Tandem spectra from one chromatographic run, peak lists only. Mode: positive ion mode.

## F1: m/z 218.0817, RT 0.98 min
mz,intensity
96.056,63
107.062,289
108.068,566
110.070,91
118.068,97
121.069,121
130.066,86
136.038,83
144.074,77
146.063,78
157.073,114
158.071,78
159.076,183
163.092,75
168.054,74
170.069,121
171.089,75
185.081,999
186.088,891
201.065,75
202.075,80
218.078,64

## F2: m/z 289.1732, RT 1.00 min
mz,intensity
100.078,264
101.061,232
110.056,152
115.954,162
129.101,209
130.087,164
136.080,252
143.112,330
146.054,199
146.099,147
160.082,152
164.072,160
165.047,162
171.090,151
177.103,170
178.094,144
189.122,178
198.092,143
201.104,159
218.105,171
228.100,162
289.172,999

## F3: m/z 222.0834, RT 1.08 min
mz,intensity
106.062,91
107.060,281
108.068,531
120.079,54
133.066,53
134.060,133
135.067,63
136.039,60
144.092,77
158.072,63
159.078,127
162.087,58
170.067,93
177.064,53
178.080,75
181.037,69
185.081,991
186.089,999
187.091,140
203.076,66
204.085,59
206.077,67

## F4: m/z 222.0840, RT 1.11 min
mz,intensity
107.060,327
108.067,612
109.074,92
120.080,152
134.058,416
135.046,165
135.066,222
139.058,95
142.009,83
142.088,86
159.076,176
160.072,128
161.106,149
162.048,125
168.048,113
170.070,156
177.084,113
185.081,656
186.088,999
187.089,82
204.078,153
206.087,114

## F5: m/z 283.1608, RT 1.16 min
mz,intensity
101.062,351
103.056,358
125.078,211
130.058,161
135.028,206
146.024,175
146.061,252
152.032,191
153.042,164
160.074,197
165.109,186
166.046,238
174.052,208
176.113,194
179.087,173
183.111,567
184.110,162
202.047,188
220.060,192
227.110,170
248.058,195
283.164,999

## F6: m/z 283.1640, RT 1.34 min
mz,intensity
108.043,164
123.078,111
135.032,277
136.036,97
153.043,138
161.063,107
165.055,132
172.038,107
177.103,101
181.094,133
183.111,919
184.113,130
194.069,113
202.050,233
203.047,104
217.000,122
220.057,303
238.068,106
248.054,151
265.145,154
281.154,122
283.162,999

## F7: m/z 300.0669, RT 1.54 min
mz,intensity
120.041,199
122.021,139
130.060,155
134.059,243
144.075,178
147.033,155
148.037,999
149.037,187
152.049,167
153.041,157
154.043,152
161.104,157
166.046,636
178.048,251
182.122,143
193.000,142
208.024,140
225.158,164
232.043,142
244.103,160
256.086,185
284.126,163

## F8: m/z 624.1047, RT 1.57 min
mz,intensity
178.047,38
190.016,52
227.094,38
252.013,97
270.025,77
331.957,48
359.084,42
373.956,37
383.028,39
385.066,150
393.972,70
403.075,82
413.978,45
429.055,42
447.073,86
455.987,44
475.988,40
477.981,72
540.000,223
558.013,122
559.020,42
622.021,999

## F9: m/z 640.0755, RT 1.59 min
mz,intensity
134.056,96
160.040,138
178.046,118
196.057,136
226.120,70
267.984,168
381.034,113
383.026,999
384.028,255
385.075,80
401.029,293
402.039,83
408.999,77
425.022,83
427.016,672
428.022,134
443.018,133
444.013,134
445.024,861
446.025,339
447.077,92
498.940,79

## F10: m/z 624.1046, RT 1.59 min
mz,intensity
134.058,47
178.045,59
196.054,44
208.027,57
226.035,57
270.029,87
290.944,45
340.068,48
385.064,133
393.959,58
403.076,76
413.964,62
427.017,70
429.055,73
445.017,59
447.062,62
455.975,67
477.985,46
539.998,154
540.987,55
558.002,64
622.018,999

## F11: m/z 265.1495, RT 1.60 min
mz,intensity
119.047,160
120.078,999
122.070,166
123.074,142
132.077,157
135.028,299
136.041,130
138.099,131
144.048,126
148.069,235
152.073,145
155.056,151
158.057,129
162.096,145
166.084,140
172.034,220
184.080,140
193.092,127
207.073,126
218.061,142
246.090,130
265.152,126

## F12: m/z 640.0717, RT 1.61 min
mz,intensity
134.058,153
178.045,211
196.055,153
249.975,171
267.985,142
269.984,103
374.042,100
381.028,114
383.024,976
384.027,303
385.027,115
401.035,94
427.012,723
428.016,217
429.017,104
443.028,203
444.017,234
445.024,999
446.031,360
447.036,116
463.033,147
498.948,106

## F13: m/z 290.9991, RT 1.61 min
mz,intensity
116.069,186
132.042,192
150.051,186
160.037,258
166.083,185
177.990,485
179.966,225
181.988,296
182.969,176
188.063,224
190.019,197
195.999,239
199.062,213
204.007,180
205.985,999
223.993,732
229.098,180
230.076,177
272.081,188
274.025,188
274.094,180
275.994,231

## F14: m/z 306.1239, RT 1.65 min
mz,intensity
110.061,114
115.048,98
123.066,105
134.057,736
135.059,169
136.036,161
152.067,999
153.071,145
155.050,116
156.097,110
161.071,118
188.066,162
194.007,103
197.053,110
202.077,98
203.077,102
205.988,189
223.995,113
240.036,106
244.081,111
273.119,175
304.111,102

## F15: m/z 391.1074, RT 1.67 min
mz,intensity
108.042,36
136.037,327
137.040,31
152.067,48
178.046,999
179.049,77
196.056,883
197.059,72

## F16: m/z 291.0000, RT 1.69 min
mz,intensity
108.046,185
115.051,185
116.046,218
128.065,164
131.972,274
132.042,350
135.056,195
136.071,214
149.998,172
151.975,234
160.037,260
177.992,213
180.980,199
181.986,369
182.991,168
187.099,207
188.067,166
194.998,172
196.001,487
205.984,999
223.993,691
227.042,165

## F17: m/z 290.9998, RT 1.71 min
mz,intensity
131.970,235
132.037,270
136.045,200
144.079,302
149.987,280
151.972,362
155.048,214
163.084,190
165.985,188
170.054,211
177.988,892
181.986,198
196.002,457
205.986,616
212.059,226
215.090,226
223.993,999
227.038,185
231.061,188
242.006,226
267.980,205
273.091,197

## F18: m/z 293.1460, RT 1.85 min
mz,intensity
108.045,155
119.050,284
120.079,176
131.977,120
132.044,158
136.038,151
136.073,121
147.043,999
153.047,121
163.979,112
167.082,108
177.993,181
178.048,234
179.978,112
180.981,149
181.988,165
187.101,109
196.003,221
205.987,377
213.999,109
223.997,258
267.990,110

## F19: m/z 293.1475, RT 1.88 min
mz,intensity
91.069,110
119.048,521
120.079,128
132.045,194
135.030,167
136.075,367
147.042,999
148.046,113
150.054,140
153.043,108
158.090,110
177.991,133
178.044,164
181.984,155
188.061,124
195.112,138
205.988,560
206.987,135
208.024,107
223.998,228
232.010,123
267.984,113

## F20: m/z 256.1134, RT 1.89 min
mz,intensity
87.880,93
104.010,77
108.045,239
110.071,110
123.027,76
125.086,75
136.039,580
137.042,254
148.038,201
148.989,82
149.038,116
157.050,88
161.096,93
165.066,87
178.048,999
196.058,352
208.028,114
208.094,75
226.041,95
238.054,121
241.097,79
254.063,77

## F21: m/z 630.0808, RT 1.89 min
mz,intensity
108.044,152
130.083,202
136.042,183
178.045,558
196.030,220
196.055,999
222.097,183
240.021,700
407.069,152
415.068,571
416.673,165
426.698,173
435.080,290
435.187,187
437.083,175
438.167,159
447.123,159
455.042,173
457.003,175
482.982,255
500.988,286
590.785,177

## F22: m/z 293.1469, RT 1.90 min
mz,intensity
116.047,107
119.049,329
120.047,85
120.080,154
136.072,210
146.058,84
147.042,999
148.046,198
177.987,86
178.047,121
186.084,93
187.976,91
190.012,85
204.009,93
205.988,251
206.990,96
208.026,148
223.997,162
258.077,165
274.097,88
291.122,96
293.150,86

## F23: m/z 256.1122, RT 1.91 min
mz,intensity
108.044,253
123.047,79
136.037,547
148.034,133
148.985,84
150.088,79
151.062,79
151.099,83
152.068,104
155.972,80
157.083,111
165.051,76
178.048,999
179.062,121
180.063,82
190.991,74
196.057,440
196.092,75
197.060,83
208.025,95
211.141,86
256.113,83

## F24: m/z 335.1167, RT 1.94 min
mz,intensity
110.060,304
138.057,307
150.048,268
165.962,254
168.967,259
173.098,266
178.079,311
180.089,254
184.064,291
194.995,277
196.001,363
204.009,272
205.987,999
206.988,536
221.975,463
223.995,906
224.997,654
225.991,302
249.975,452
250.980,279
267.985,595
317.102,472

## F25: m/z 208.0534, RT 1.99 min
mz,intensity
107.046,55
116.045,242
134.056,170
135.019,35
135.059,49
144.040,385
144.066,52
145.043,64
148.034,136
149.041,37
162.050,999
163.054,162
164.057,31

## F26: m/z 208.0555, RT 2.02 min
mz,intensity
89.035,31
92.049,31
96.041,35
116.047,188
119.046,31
134.057,209
144.041,522
148.035,85
162.051,999
163.053,103

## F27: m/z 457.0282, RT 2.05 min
mz,intensity
97.036,123
106.053,128
116.066,151
134.056,166
136.074,220
142.061,158
145.072,171
170.057,599
178.048,285
188.068,999
195.072,208
196.053,283
210.066,118
223.071,151
235.986,138
256.118,180
261.083,213
263.112,123
291.138,118
347.003,166
395.020,166
436.731,128

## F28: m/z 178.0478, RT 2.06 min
mz,intensity
94.069,109
95.074,91
104.044,81
108.044,999
109.046,81
110.061,80
116.061,81
122.060,103
128.057,87
130.982,105
135.078,87
136.034,87
137.017,175
137.098,78
149.018,86
150.053,192
151.056,170
158.057,92
162.021,84
165.980,80
169.063,80
178.047,861

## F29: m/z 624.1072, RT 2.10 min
mz,intensity
178.045,115
196.057,107
208.030,59
231.111,41
233.998,46
252.016,68
270.023,57
288.037,51
367.107,48
385.064,224
386.068,45
393.971,49
403.075,59
415.971,41
429.051,84
447.065,103
448.068,44
475.989,66
539.999,191
541.008,53
558.016,77
622.018,999

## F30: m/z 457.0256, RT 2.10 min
mz,intensity
116.068,146
129.103,138
145.077,192
170.058,371
178.045,142
188.067,999
189.073,216
190.075,135
192.065,135
195.070,155
196.065,336
205.096,150
217.092,164
218.035,144
223.070,209
245.116,138
261.081,196
265.062,141
336.144,167
378.049,170
395.021,156
411.022,152

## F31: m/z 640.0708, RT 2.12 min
mz,intensity
134.055,91
160.041,55
178.043,91
196.052,143
223.997,53
249.973,95
267.982,99
269.983,88
381.035,51
383.024,891
384.025,243
385.012,53
401.034,130
408.996,100
427.010,557
428.015,145
443.025,71
444.014,183
445.021,999
446.024,238
447.033,82
463.030,58

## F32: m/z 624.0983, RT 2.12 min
mz,intensity
178.040,100
196.051,100
208.023,112
226.032,81
234.005,51
244.043,48
252.012,61
270.018,78
331.946,53
332.061,48
359.082,52
385.061,211
386.064,74
393.960,56
403.072,145
429.048,154
447.057,170
477.976,97
478.964,59
539.990,183
558.014,54
622.014,999

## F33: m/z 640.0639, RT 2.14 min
mz,intensity
134.054,99
178.043,205
196.053,156
249.967,69
267.983,166
269.980,105
285.991,60
359.008,69
383.020,910
383.076,57
384.023,258
401.030,198
408.995,98
427.007,710
428.005,139
443.021,87
444.010,146
445.017,999
446.020,282
447.019,63
463.030,90
464.029,61

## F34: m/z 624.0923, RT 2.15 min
mz,intensity
178.043,79
190.009,69
196.052,98
204.965,54
208.021,62
226.033,75
252.013,59
270.020,108
359.079,130
367.048,54
385.058,294
386.060,64
393.961,63
403.068,106
415.953,73
429.044,107
447.058,186
475.971,80
477.968,93
539.989,148
557.993,73
622.009,999

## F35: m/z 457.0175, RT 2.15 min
mz,intensity
145.072,179
162.051,133
167.075,112
170.052,225
171.060,136
178.045,445
188.064,999
189.061,145
195.068,115
196.050,217
197.061,138
201.113,128
205.087,125
223.064,116
227.066,147
229.105,112
245.096,118
263.127,141
264.997,119
265.073,115
393.008,118
395.014,213

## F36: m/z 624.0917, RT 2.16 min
mz,intensity
178.042,55
190.010,119
196.053,107
208.019,105
226.033,54
233.999,64
252.009,69
270.019,107
289.930,52
341.071,58
359.073,51
385.060,313
403.062,168
404.071,49
415.961,54
427.052,64
429.042,182
447.058,110
477.960,108
490.984,62
539.982,202
622.007,999

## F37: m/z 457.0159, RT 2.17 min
mz,intensity
145.070,303
147.044,230
160.072,357
166.080,240
170.053,664
178.043,291
183.102,282
188.062,999
189.068,391
195.072,341
196.052,436
205.984,233
223.057,405
229.113,249
245.109,237
263.052,244
263.129,282
264.084,484
265.062,253
265.149,273
393.004,237
395.015,407

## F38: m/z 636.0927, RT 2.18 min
mz,intensity
134.055,92
178.044,76
196.050,208
231.109,117
245.997,116
264.008,130
267.988,167
282.014,86
286.120,89
381.022,140
383.017,999
401.031,252
408.992,104
425.005,135
425.986,89
427.006,672
441.050,103
443.022,260
444.013,406
445.017,945
455.164,82
463.027,105

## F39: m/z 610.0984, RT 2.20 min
mz,intensity
162.043,159
196.056,243
201.112,153
218.031,902
219.037,201
229.144,147
268.046,167
269.985,174
303.078,135
345.092,140
347.064,257
348.080,217
363.100,227
364.103,195
369.084,139
371.063,222
389.079,281
390.078,156
415.056,999
416.061,327
417.058,192
437.185,135

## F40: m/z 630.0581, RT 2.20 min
mz,intensity
129.101,180
136.036,149
178.043,999
196.051,847
197.054,192
240.013,355
264.080,184
367.105,147
370.055,182
371.067,178
389.073,275
409.025,270
411.054,175
415.056,667
416.062,285
417.055,296
435.054,264
435.165,178
482.952,278
512.222,150
513.271,157
627.246,173

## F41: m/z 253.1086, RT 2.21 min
mz,intensity
99.941,122
108.040,331
109.038,142
121.073,135
122.017,118
133.072,168
134.018,131
135.088,155
136.033,762
145.074,155
150.979,158
152.064,229
162.047,129
166.048,111
178.043,999
185.010,119
190.043,147
196.053,377
196.986,129
203.060,121
218.035,362
219.108,134

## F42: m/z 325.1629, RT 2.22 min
mz,intensity
101.055,369
126.089,269
130.154,255
136.033,174
136.071,181
144.093,295
148.034,449
148.058,204
169.084,165
178.045,186
181.056,174
189.094,283
196.053,253
200.063,176
205.091,209
207.104,999
208.107,188
210.101,213
270.008,169
279.154,174
280.152,171
325.160,863

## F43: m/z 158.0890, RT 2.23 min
mz,intensity
97.963,190
102.036,190
103.052,396
107.039,186
108.039,606
109.041,206
113.020,182
115.048,242
117.051,226
117.943,222
118.069,206
130.060,309
136.040,238
142.059,234
143.066,999
145.994,194
148.031,262
150.050,500
152.026,222
152.050,274
154.993,198
158.089,198

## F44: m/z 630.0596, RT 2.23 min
mz,intensity
110.061,121
128.064,132
136.031,133
162.046,145
178.041,839
179.045,150
196.049,650
231.099,164
240.014,204
373.056,134
389.080,166
389.118,165
409.033,138
415.054,999
415.107,132
416.049,207
421.152,143
435.072,116
435.164,233
451.051,125
453.024,279
500.971,202

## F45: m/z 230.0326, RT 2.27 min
mz,intensity
91.051,75
117.050,82
130.061,189
132.081,73
143.067,797
144.073,203
146.052,217
147.061,75
154.057,143
156.073,189
157.081,154
158.019,76
158.089,999
159.093,155
167.064,92
168.073,470
169.080,236
172.075,80
178.043,79
188.066,78
212.030,152
214.074,73

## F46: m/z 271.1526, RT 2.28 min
mz,intensity
101.058,96
130.059,93
136.071,163
138.085,111
144.095,134
145.076,93
152.062,189
154.079,211
165.086,93
169.067,180
171.994,105
178.081,151
196.052,126
196.098,140
203.086,98
206.989,114
210.059,103
215.120,165
226.032,117
234.133,97
240.128,122
271.153,999

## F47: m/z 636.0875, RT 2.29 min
mz,intensity
134.054,93
136.031,121
178.042,89
196.052,228
245.998,110
282.015,130
339.031,90
381.019,241
383.018,999
383.085,88
401.019,174
408.991,120
426.006,91
427.004,530
427.077,86
439.655,98
441.048,109
442.017,103
443.015,235
444.014,330
445.016,846
463.026,243

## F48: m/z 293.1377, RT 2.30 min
mz,intensity
119.044,229
132.040,33
147.038,999
148.040,74
177.984,38
178.042,35
195.104,129
205.980,50
208.020,33
223.992,35
224.998,31
258.067,34

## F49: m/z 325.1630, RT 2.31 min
mz,intensity
95.054,154
108.038,233
121.055,180
129.096,256
136.031,161
145.048,151
148.050,151
150.088,143
154.040,168
160.036,140
166.043,182
178.038,148
189.093,267
190.101,195
192.057,195
206.076,178
207.105,999
208.109,186
210.104,144
225.112,230
280.156,186
325.163,856

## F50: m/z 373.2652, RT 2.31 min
mz,intensity
110.066,389
129.097,999
136.035,420
158.092,271
178.045,544
188.061,269
194.068,252
196.052,374
197.157,717
198.163,348
204.094,226
224.165,431
225.156,213
228.121,286
242.173,376
261.159,224
262.088,267
269.982,254
355.157,284
371.117,252
371.151,224
373.264,324

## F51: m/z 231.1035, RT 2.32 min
mz,intensity
115.049,64
117.054,43
117.061,43
118.061,94
130.061,141
143.067,663
144.073,137
146.054,125
154.059,92
156.074,183
157.081,128
158.090,999
158.122,43
159.093,149
167.066,60
168.074,387
169.079,82
170.056,80
171.078,38
172.068,44
188.065,49
214.076,67

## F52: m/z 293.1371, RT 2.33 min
mz,intensity
119.044,319
120.048,57
121.074,50
130.081,73
133.071,50
136.033,74
136.071,126
139.031,51
147.038,999
148.041,101
177.097,64
177.988,78
178.041,67
187.971,51
195.105,252
205.980,105
206.980,56
208.023,89
212.067,56
223.992,107
226.028,55
258.066,87

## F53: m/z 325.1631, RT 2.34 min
mz,intensity
107.057,113
146.059,119
159.066,108
161.098,103
178.046,190
178.090,108
184.036,116
189.095,231
192.087,122
196.052,113
196.093,110
207.104,886
208.106,198
209.117,130
212.084,112
220.128,107
226.021,129
233.091,114
246.068,119
250.101,151
305.163,116
325.165,999

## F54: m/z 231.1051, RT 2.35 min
mz,intensity
117.054,73
118.062,88
130.061,162
131.070,49
132.076,39
142.063,49
143.068,654
144.073,144
146.054,97
154.059,114
155.063,40
156.076,149
157.084,128
158.090,999
159.093,179
160.068,32
160.097,35
167.066,93
168.076,271
169.079,44
188.062,37
196.069,48

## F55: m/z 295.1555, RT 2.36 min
mz,intensity
119.044,461
121.070,129
129.096,127
133.071,161
136.071,366
147.039,999
148.041,224
150.052,149
174.080,121
177.094,119
178.045,125
195.107,566
208.022,149
208.052,129
212.061,129
213.990,112
223.991,135
226.003,112
257.983,112
258.067,167
276.071,133
295.155,716

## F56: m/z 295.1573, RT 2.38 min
mz,intensity
100.073,143
107.046,94
108.045,137
119.045,403
133.075,152
134.054,95
136.035,114
136.071,430
147.040,678
148.043,94
149.051,106
150.048,108
153.036,125
176.067,98
177.100,175
178.043,112
195.106,999
205.984,119
208.023,169
208.082,117
258.068,141
295.156,797

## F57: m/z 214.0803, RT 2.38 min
mz,intensity
108.043,607
109.046,95
136.037,999
137.040,107
147.005,97
148.000,103
148.989,201
150.048,107
152.063,130
154.063,106
166.014,97
166.999,109
167.069,289
168.078,248
169.077,137
170.093,105
178.045,988
184.023,106
190.011,200
192.997,107
196.052,165
208.022,317

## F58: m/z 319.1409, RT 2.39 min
mz,intensity
110.071,173
114.089,276
141.102,136
143.115,186
150.050,154
159.109,999
160.111,203
175.083,145
176.103,145
177.046,140
178.046,258
187.085,134
208.024,135
217.100,131
219.097,134
232.079,188
240.091,153
252.005,140
259.115,145
277.120,408
284.106,181
302.119,217

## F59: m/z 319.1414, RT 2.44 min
mz,intensity
114.087,241
132.044,371
134.092,250
159.109,999
160.112,369
161.110,262
162.050,196
167.074,298
173.128,182
174.051,192
203.081,192
210.044,192
217.054,218
217.096,176
231.070,199
231.109,183
242.095,195
254.077,186
259.114,566
277.126,857
284.108,438
302.119,397

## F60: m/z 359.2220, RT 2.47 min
mz,intensity
109.052,249
129.064,415
129.099,261
136.038,413
143.114,555
152.106,265
162.086,298
164.065,265
169.098,257
176.052,269
182.125,514
183.109,503
186.162,245
196.138,798
197.120,999
201.119,633
202.121,286
214.148,689
219.141,290
232.056,280
271.126,251
316.108,314

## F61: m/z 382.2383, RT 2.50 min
mz,intensity
109.074,167
110.071,999
112.081,171
129.098,198
136.074,171
139.041,166
146.052,177
148.045,156
155.083,187
173.122,222
178.050,145
178.129,271
187.103,150
201.124,192
223.153,307
255.151,149
277.124,146
325.179,164
333.136,145
363.117,152
365.172,145
366.129,146

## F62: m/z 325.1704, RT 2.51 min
mz,intensity
107.058,119
108.044,43
126.052,57
128.065,46
130.083,52
136.074,48
146.094,45
148.039,43
175.073,42
178.050,46
189.100,215
190.105,46
192.096,66
195.005,42
196.112,53
198.080,43
207.108,999
208.110,108
210.104,82
225.118,116
255.127,57
325.171,736

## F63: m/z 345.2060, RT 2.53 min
mz,intensity
113.107,558
127.085,624
134.093,320
141.100,999
142.083,407
148.039,782
152.066,377
153.052,311
155.113,592
166.046,420
166.084,334
169.094,767
178.084,420
186.119,841
187.105,362
200.134,420
201.121,607
227.073,567
231.167,379
241.151,292
307.068,554
327.137,394

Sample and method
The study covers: Homo sapiens, Rattus norvegicus
MS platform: maXis
Preparation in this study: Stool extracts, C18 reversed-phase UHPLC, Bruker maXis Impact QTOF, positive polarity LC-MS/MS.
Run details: method: C18 RP-UHPLC, positive mode, Bruker maXis Impact; material: stool
Title: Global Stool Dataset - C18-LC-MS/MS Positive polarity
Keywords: Stool
